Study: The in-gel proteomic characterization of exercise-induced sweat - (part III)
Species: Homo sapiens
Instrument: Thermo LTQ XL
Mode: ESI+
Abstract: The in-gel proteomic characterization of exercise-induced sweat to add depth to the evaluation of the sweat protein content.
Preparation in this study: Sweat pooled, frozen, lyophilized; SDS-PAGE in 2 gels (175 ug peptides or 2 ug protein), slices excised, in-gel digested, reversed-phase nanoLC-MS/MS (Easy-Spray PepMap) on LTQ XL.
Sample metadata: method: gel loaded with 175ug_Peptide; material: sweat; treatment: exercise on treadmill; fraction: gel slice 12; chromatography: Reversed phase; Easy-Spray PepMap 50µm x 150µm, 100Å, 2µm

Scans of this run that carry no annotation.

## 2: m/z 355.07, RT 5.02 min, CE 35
#Product m/z	Rel. Int. (%)
267.00	100
285.08	10
336.83	36
339.04	4
354.89	5

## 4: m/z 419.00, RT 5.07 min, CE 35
#Product m/z	Rel. Int. (%)
324.97	4
375.09	5
400.88	100
402.99	12
418.68	7

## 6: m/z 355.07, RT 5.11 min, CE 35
#Product m/z	Rel. Int. (%)
267.00	100
285.01	12
336.91	33
339.03	5
354.68	5

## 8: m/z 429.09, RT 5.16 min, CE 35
#Product m/z	Rel. Int. (%)
335.01	5
341.10	89
358.74	5
374.89	17
383.07	4
384.82	6
390.60	5
392.79	11
410.23	15
410.89	100
411.92	13

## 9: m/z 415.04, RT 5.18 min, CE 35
#Product m/z	Rel. Int. (%)
326.96	100
344.88	7
370.95	6
378.93	10
396.23	5
396.84	89
397.85	5
414.90	13

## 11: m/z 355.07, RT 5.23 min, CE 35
#Product m/z	Rel. Int. (%)
267.08	100
284.89	13
336.89	30
339.07	5

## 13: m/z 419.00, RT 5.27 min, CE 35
#Product m/z	Rel. Int. (%)
325.01	5
400.33	10
400.95	100
402.91	12
418.80	10

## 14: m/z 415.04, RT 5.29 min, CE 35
#Product m/z	Rel. Int. (%)
320.95	4
326.98	99
344.73	12
370.84	8
378.93	7
394.79	5
396.82	100
397.95	8
399.08	11
414.94	13

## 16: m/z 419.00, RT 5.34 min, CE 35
#Product m/z	Rel. Int. (%)
324.85	4
383.09	7
400.28	8
400.91	100
401.97	7
403.05	11
418.78	10

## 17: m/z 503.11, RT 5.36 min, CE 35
#Product m/z	Rel. Int. (%)
281.13	24
409.64	5
415.09	9
457.08	6
458.85	6
466.86	16
482.92	9
484.78	100
485.86	16
503.16	14

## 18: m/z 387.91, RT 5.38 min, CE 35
#Product m/z	Rel. Int. (%)
273.02	5
293.06	5
342.05	7
342.78	10
346.89	4
351.95	4
361.01	8
366.73	7
368.10	5
369.01	37
369.95	100
370.77	15
387.93	9

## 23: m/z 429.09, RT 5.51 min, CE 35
#Product m/z	Rel. Int. (%)
341.05	87
358.25	7
374.92	8
384.23	4
384.98	4
387.72	6
390.66	7
392.72	7
410.82	100
411.79	11
428.72	8
